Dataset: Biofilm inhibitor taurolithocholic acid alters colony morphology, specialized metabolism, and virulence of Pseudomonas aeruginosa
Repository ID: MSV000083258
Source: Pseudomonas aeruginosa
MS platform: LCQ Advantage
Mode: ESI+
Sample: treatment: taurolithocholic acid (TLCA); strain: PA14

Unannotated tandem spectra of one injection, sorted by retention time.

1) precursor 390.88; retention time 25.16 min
  MZ 148.87 INT 1.000
  MZ 278.62 INT 0.654
  MZ 166.60 INT 0.544
  MZ 260.39 INT 0.149
  MZ 277.88 INT 0.067
  MZ 259.59 INT 0.031
  MZ 162.85 INT 0.029
  MZ 112.40 INT 0.024
  MZ 180.54 INT 0.020

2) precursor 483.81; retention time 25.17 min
  MZ 484.16 INT 1.000
  MZ 465.98 INT 0.487
  MZ 210.21 INT 0.436
  MZ 370.85 INT 0.364
  MZ 424.43 INT 0.300
  MZ 333.06 INT 0.299
  MZ 418.43 INT 0.258
  MZ 402.15 INT 0.250
  MZ 334.16 INT 0.233
  MZ 343.81 INT 0.223
  MZ 365.56 INT 0.218
  MZ 408.63 INT 0.191
  MZ 404.36 INT 0.141
  MZ 408.02 INT 0.126
  MZ 282.86 INT 0.114
  MZ 196.68 INT 0.111
  MZ 374.26 INT 0.100
  MZ 431.45 INT 0.078
  MZ 227.65 INT 0.060
  MZ 387.69 INT 0.058
  MZ 258.73 INT 0.054
  MZ 440.57 INT 0.048

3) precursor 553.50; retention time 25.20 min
  MZ 480.30 INT 1.000
  MZ 497.50 INT 0.852
  MZ 483.13 INT 0.812
  MZ 326.13 INT 0.689
  MZ 469.89 INT 0.653
  MZ 315.52 INT 0.607
  MZ 547.82 INT 0.495
  MZ 236.55 INT 0.392
  MZ 457.11 INT 0.381
  MZ 511.29 INT 0.334
  MZ 385.08 INT 0.304
  MZ 399.83 INT 0.292
  MZ 468.11 INT 0.251
  MZ 237.60 INT 0.235
  MZ 507.75 INT 0.233
  MZ 521.56 INT 0.196
  MZ 288.02 INT 0.180
  MZ 481.17 INT 0.176
  MZ 397.42 INT 0.151
  MZ 299.44 INT 0.132
  MZ 367.95 INT 0.129
  MZ 487.85 INT 0.125

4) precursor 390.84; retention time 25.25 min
  MZ 148.87 INT 1.000
  MZ 278.64 INT 0.711
  MZ 166.66 INT 0.532
  MZ 260.45 INT 0.121
  MZ 180.63 INT 0.066
  MZ 162.87 INT 0.057
  MZ 112.45 INT 0.036
  MZ 259.78 INT 0.028

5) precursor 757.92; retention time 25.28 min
  MZ 298.55 INT 1.000
  MZ 502.60 INT 0.700
  MZ 428.81 INT 0.429
  MZ 282.59 INT 0.369
  MZ 280.97 INT 0.283
  MZ 312.35 INT 0.264
  MZ 757.98 INT 0.234
  MZ 644.99 INT 0.206
  MZ 296.54 INT 0.199
  MZ 675.72 INT 0.172
  MZ 739.80 INT 0.143
  MZ 358.41 INT 0.134
  MZ 535.68 INT 0.129
  MZ 742.97 INT 0.123
  MZ 310.91 INT 0.117
  MZ 633.36 INT 0.092
  MZ 297.76 INT 0.092
  MZ 749.69 INT 0.089
  MZ 627.64 INT 0.087
  MZ 368.67 INT 0.084
  MZ 588.03 INT 0.075
  MZ 738.28 INT 0.073

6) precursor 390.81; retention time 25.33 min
  MZ 148.86 INT 1.000
  MZ 278.69 INT 0.693
  MZ 166.63 INT 0.603
  MZ 260.40 INT 0.185
  MZ 278.05 INT 0.052
  MZ 112.58 INT 0.041
  MZ 162.86 INT 0.041
  MZ 259.12 INT 0.026
  MZ 180.57 INT 0.023

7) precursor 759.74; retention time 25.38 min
  MZ 298.54 INT 1.000
  MZ 503.67 INT 0.569
  MZ 502.64 INT 0.393
  MZ 299.42 INT 0.387
  MZ 429.67 INT 0.350
  MZ 428.81 INT 0.234
  MZ 358.67 INT 0.219
  MZ 280.84 INT 0.153
  MZ 313.61 INT 0.142
  MZ 461.23 INT 0.118
  MZ 297.75 INT 0.116
  MZ 282.02 INT 0.115
  MZ 312.43 INT 0.105
  MZ 373.39 INT 0.081
  MZ 372.52 INT 0.081
  MZ 565.11 INT 0.077
  MZ 741.33 INT 0.075
  MZ 644.25 INT 0.073
  MZ 535.06 INT 0.073
  MZ 354.80 INT 0.072
  MZ 386.52 INT 0.071
  MZ 756.18 INT 0.070

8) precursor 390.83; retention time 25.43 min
  MZ 278.64 INT 1.000
  MZ 148.86 INT 0.951
  MZ 166.61 INT 0.688
  MZ 260.55 INT 0.179
  MZ 259.83 INT 0.093
  MZ 180.61 INT 0.059
  MZ 112.46 INT 0.055
  MZ 258.49 INT 0.046
  MZ 162.85 INT 0.042

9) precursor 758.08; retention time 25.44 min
  MZ 298.58 INT 1.000
  MZ 502.71 INT 0.612
  MZ 428.73 INT 0.348
  MZ 358.49 INT 0.221
  MZ 280.79 INT 0.190
  MZ 669.71 INT 0.165
  MZ 414.59 INT 0.143
  MZ 715.80 INT 0.097
  MZ 675.83 INT 0.082
  MZ 446.12 INT 0.074
  MZ 751.54 INT 0.073
  MZ 312.41 INT 0.067
  MZ 676.87 INT 0.066
  MZ 268.83 INT 0.059
  MZ 311.71 INT 0.058
  MZ 561.46 INT 0.055
  MZ 264.74 INT 0.050
  MZ 758.07 INT 0.050
  MZ 721.92 INT 0.049
  MZ 282.77 INT 0.048
  MZ 698.64 INT 0.044
  MZ 296.53 INT 0.042

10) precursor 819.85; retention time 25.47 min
  MZ 820.16 INT 1.000
  MZ 801.53 INT 0.944
  MZ 772.64 INT 0.792
  MZ 428.93 INT 0.710
  MZ 624.06 INT 0.704
  MZ 756.76 INT 0.682
  MZ 748.64 INT 0.674
  MZ 654.90 INT 0.558
  MZ 797.25 INT 0.481
  MZ 624.66 INT 0.430
  MZ 708.06 INT 0.387
  MZ 781.30 INT 0.366
  MZ 536.42 INT 0.352
  MZ 634.84 INT 0.287
  MZ 790.86 INT 0.243
  MZ 595.03 INT 0.216
  MZ 693.15 INT 0.212
  MZ 474.69 INT 0.196
  MZ 723.05 INT 0.191
  MZ 786.44 INT 0.182
  MZ 299.54 INT 0.172
  MZ 773.27 INT 0.157

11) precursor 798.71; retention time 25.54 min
  MZ 635.12 INT 1.000
  MZ 798.65 INT 0.940
  MZ 780.25 INT 0.842
  MZ 705.96 INT 0.821
  MZ 726.16 INT 0.778
  MZ 618.48 INT 0.757
  MZ 506.13 INT 0.690
  MZ 672.34 INT 0.681
  MZ 644.66 INT 0.561
  MZ 740.39 INT 0.538
  MZ 603.81 INT 0.466
  MZ 568.92 INT 0.449
  MZ 650.78 INT 0.385
  MZ 789.85 INT 0.314
  MZ 757.98 INT 0.300
  MZ 334.46 INT 0.288
  MZ 668.23 INT 0.257
  MZ 669.18 INT 0.252
  MZ 614.45 INT 0.239
  MZ 685.25 INT 0.239
  MZ 658.46 INT 0.208
  MZ 741.41 INT 0.199

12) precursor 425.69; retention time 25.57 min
  MZ 370.74 INT 1.000
  MZ 415.82 INT 0.552
  MZ 330.53 INT 0.456
  MZ 382.24 INT 0.072

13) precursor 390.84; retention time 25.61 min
  MZ 148.86 INT 1.000
  MZ 278.63 INT 0.779
  MZ 166.67 INT 0.606
  MZ 260.26 INT 0.168
  MZ 180.63 INT 0.057
  MZ 162.82 INT 0.052
  MZ 112.36 INT 0.040

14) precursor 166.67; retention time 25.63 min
  MZ 148.83 INT 1.000
  MZ 134.51 INT 0.683
  MZ 119.95 INT 0.408
  MZ 166.41 INT 0.228
  MZ 152.45 INT 0.193
  MZ 132.87 INT 0.116
  MZ 107.11 INT 0.072
  MZ 163.02 INT 0.039
  MZ 80.53 INT 0.038
  MZ 136.68 INT 0.032
  MZ 92.77 INT 0.029
  MZ 133.75 INT 0.022

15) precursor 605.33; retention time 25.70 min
  MZ 549.12 INT 1.000
  MZ 493.09 INT 0.517
  MZ 425.54 INT 0.218
  MZ 594.95 INT 0.214
  MZ 605.11 INT 0.140
  MZ 409.91 INT 0.048
  MZ 418.43 INT 0.046
  MZ 369.48 INT 0.035
  MZ 436.75 INT 0.027
  MZ 306.47 INT 0.021

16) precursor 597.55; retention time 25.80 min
  MZ 541.25 INT 1.000
  MZ 417.57 INT 0.471
  MZ 361.46 INT 0.349
  MZ 484.88 INT 0.300
  MZ 305.62 INT 0.296
  MZ 354.58 INT 0.275
  MZ 578.89 INT 0.236
  MZ 362.14 INT 0.190
  MZ 418.29 INT 0.174
  MZ 466.69 INT 0.131
  MZ 485.54 INT 0.121
  MZ 249.71 INT 0.110
  MZ 498.48 INT 0.099
  MZ 595.94 INT 0.096
  MZ 497.77 INT 0.093
  MZ 480.54 INT 0.093
  MZ 298.38 INT 0.083
  MZ 483.74 INT 0.083
  MZ 579.83 INT 0.078
  MZ 390.89 INT 0.066
  MZ 242.62 INT 0.060
  MZ 467.79 INT 0.057

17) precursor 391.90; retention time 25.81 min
  MZ 278.61 INT 1.000
  MZ 148.86 INT 0.851
  MZ 166.62 INT 0.472
  MZ 260.38 INT 0.318
  MZ 259.53 INT 0.065
  MZ 112.47 INT 0.053
  MZ 162.97 INT 0.046
  MZ 180.45 INT 0.038
  MZ 258.29 INT 0.031

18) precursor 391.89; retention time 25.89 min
  MZ 278.65 INT 1.000
  MZ 148.87 INT 0.960
  MZ 166.62 INT 0.420
  MZ 260.29 INT 0.417
  MZ 112.38 INT 0.038
  MZ 258.24 INT 0.034
  MZ 180.70 INT 0.033
  MZ 162.77 INT 0.025
  MZ 277.72 INT 0.022

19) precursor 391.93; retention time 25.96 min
  MZ 278.66 INT 1.000
  MZ 148.86 INT 0.965
  MZ 166.65 INT 0.496
  MZ 260.35 INT 0.396
  MZ 277.98 INT 0.126
  MZ 259.35 INT 0.070
  MZ 162.88 INT 0.042
  MZ 112.65 INT 0.029
  MZ 180.42 INT 0.023

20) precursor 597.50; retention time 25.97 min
  MZ 541.27 INT 1.000
  MZ 417.71 INT 0.596
  MZ 361.64 INT 0.428
  MZ 578.97 INT 0.293
  MZ 305.65 INT 0.282
  MZ 354.46 INT 0.240
  MZ 484.97 INT 0.235
  MZ 298.43 INT 0.165
  MZ 498.47 INT 0.156
  MZ 386.17 INT 0.146
  MZ 466.56 INT 0.141
  MZ 193.56 INT 0.139
  MZ 249.55 INT 0.112
  MZ 410.14 INT 0.092
  MZ 242.31 INT 0.089
  MZ 483.90 INT 0.077
  MZ 418.36 INT 0.077
  MZ 595.66 INT 0.075
  MZ 580.00 INT 0.071
  MZ 362.26 INT 0.070
  MZ 480.57 INT 0.065
  MZ 278.63 INT 0.063

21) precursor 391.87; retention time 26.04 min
  MZ 278.60 INT 1.000
  MZ 148.88 INT 0.937
  MZ 166.65 INT 0.477
  MZ 260.40 INT 0.357
  MZ 112.52 INT 0.052
  MZ 180.61 INT 0.047
  MZ 162.81 INT 0.040
  MZ 259.45 INT 0.039

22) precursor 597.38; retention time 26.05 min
  MZ 541.30 INT 1.000
  MZ 417.54 INT 0.731
  MZ 485.40 INT 0.387
  MZ 578.89 INT 0.373
  MZ 305.76 INT 0.322
  MZ 361.58 INT 0.319
  MZ 484.68 INT 0.259
  MZ 466.73 INT 0.244
  MZ 298.40 INT 0.235
  MZ 354.69 INT 0.229
  MZ 410.77 INT 0.168
  MZ 418.15 INT 0.141
  MZ 498.27 INT 0.124
  MZ 242.42 INT 0.102
  MZ 249.69 INT 0.093
  MZ 386.40 INT 0.085
  MZ 579.87 INT 0.082
  MZ 483.47 INT 0.074
  MZ 371.94 INT 0.071
  MZ 362.19 INT 0.069
  MZ 480.32 INT 0.066
  MZ 595.29 INT 0.063

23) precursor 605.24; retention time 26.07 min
  MZ 549.03 INT 1.000
  MZ 493.01 INT 0.434
  MZ 594.82 INT 0.306
  MZ 425.57 INT 0.224
  MZ 549.68 INT 0.069
  MZ 605.14 INT 0.059
  MZ 369.67 INT 0.049
  MZ 441.30 INT 0.049
  MZ 482.86 INT 0.043
  MZ 418.30 INT 0.041
  MZ 409.90 INT 0.040
  MZ 426.18 INT 0.037
  MZ 278.81 INT 0.024
  MZ 416.80 INT 0.023
  MZ 314.80 INT 0.021
  MZ 362.23 INT 0.021

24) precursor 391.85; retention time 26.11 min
  MZ 148.89 INT 1.000
  MZ 278.65 INT 0.906
  MZ 166.63 INT 0.496
  MZ 260.31 INT 0.388
  MZ 277.82 INT 0.071
  MZ 112.45 INT 0.066
  MZ 180.66 INT 0.055
  MZ 259.20 INT 0.044
  MZ 162.88 INT 0.025
  MZ 149.76 INT 0.020

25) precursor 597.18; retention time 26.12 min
  MZ 541.23 INT 1.000
  MZ 417.74 INT 0.605
  MZ 305.55 INT 0.593
  MZ 578.90 INT 0.566
  MZ 361.67 INT 0.564
  MZ 354.39 INT 0.410
  MZ 484.81 INT 0.355
  MZ 466.82 INT 0.240
  MZ 498.50 INT 0.212
  MZ 242.50 INT 0.167
  MZ 298.16 INT 0.165
  MZ 480.48 INT 0.157
  MZ 497.78 INT 0.141
  MZ 410.70 INT 0.128
  MZ 249.58 INT 0.124
  MZ 372.39 INT 0.103
  MZ 186.41 INT 0.094
  MZ 386.40 INT 0.091
  MZ 579.81 INT 0.091
  MZ 467.70 INT 0.079
  MZ 485.50 INT 0.069
  MZ 483.72 INT 0.067

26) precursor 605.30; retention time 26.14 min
  MZ 549.02 INT 1.000
  MZ 493.01 INT 0.479
  MZ 425.56 INT 0.222
  MZ 594.87 INT 0.212
  MZ 549.66 INT 0.161
  MZ 605.14 INT 0.106
  MZ 369.58 INT 0.042
  MZ 437.02 INT 0.041
  MZ 493.74 INT 0.030
  MZ 329.21 INT 0.029
  MZ 362.30 INT 0.026

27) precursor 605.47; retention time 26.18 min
  MZ 549.22 INT 1.000
  MZ 493.14 INT 0.442
  MZ 425.82 INT 0.240
  MZ 594.95 INT 0.207
  MZ 605.18 INT 0.135
  MZ 369.61 INT 0.080
  MZ 418.53 INT 0.040
  MZ 596.05 INT 0.038
  MZ 313.65 INT 0.033
  MZ 437.00 INT 0.030
  MZ 409.96 INT 0.028
  MZ 482.90 INT 0.027
  MZ 278.67 INT 0.023
  MZ 380.88 INT 0.021

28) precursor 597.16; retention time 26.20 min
  MZ 541.22 INT 1.000
  MZ 417.53 INT 0.855
  MZ 485.09 INT 0.708
  MZ 578.86 INT 0.564
  MZ 354.56 INT 0.473
  MZ 466.77 INT 0.402
  MZ 498.39 INT 0.385
  MZ 361.56 INT 0.382
  MZ 305.60 INT 0.257
  MZ 249.56 INT 0.216
  MZ 298.39 INT 0.203
  MZ 186.35 INT 0.190
  MZ 484.15 INT 0.176
  MZ 580.01 INT 0.172
  MZ 242.41 INT 0.156
  MZ 386.41 INT 0.129
  MZ 476.12 INT 0.110
  MZ 306.32 INT 0.091
  MZ 401.86 INT 0.080
  MZ 410.59 INT 0.068
  MZ 497.66 INT 0.068
  MZ 481.62 INT 0.068

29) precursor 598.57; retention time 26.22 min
  MZ 541.74 INT 1.000
  MZ 485.34 INT 0.198
  MZ 418.59 INT 0.194
  MZ 417.78 INT 0.170
  MZ 362.31 INT 0.147
  MZ 354.76 INT 0.131
  MZ 361.60 INT 0.117
  MZ 410.69 INT 0.093
  MZ 486.16 INT 0.068
  MZ 542.72 INT 0.066
  MZ 581.03 INT 0.055
  MZ 579.93 INT 0.055
  MZ 305.67 INT 0.054
  MZ 355.70 INT 0.052
  MZ 411.33 INT 0.051
  MZ 249.93 INT 0.051
  MZ 499.13 INT 0.051
  MZ 306.30 INT 0.050
  MZ 498.13 INT 0.043
  MZ 540.93 INT 0.043
  MZ 429.54 INT 0.041
  MZ 298.35 INT 0.036

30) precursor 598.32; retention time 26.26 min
  MZ 541.48 INT 1.000
  MZ 417.98 INT 0.483
  MZ 485.36 INT 0.440
  MZ 542.11 INT 0.328
  MZ 361.95 INT 0.249
  MZ 354.62 INT 0.191
  MZ 298.77 INT 0.182
  MZ 305.94 INT 0.169
  MZ 486.03 INT 0.103
  MZ 598.19 INT 0.091
  MZ 418.77 INT 0.089
  MZ 579.98 INT 0.084
  MZ 410.74 INT 0.082
  MZ 498.24 INT 0.078
  MZ 579.10 INT 0.073
  MZ 499.46 INT 0.063
  MZ 466.58 INT 0.048
  MZ 355.41 INT 0.047
  MZ 390.97 INT 0.044
  MZ 249.85 INT 0.044
  MZ 580.97 INT 0.041
  MZ 186.59 INT 0.033
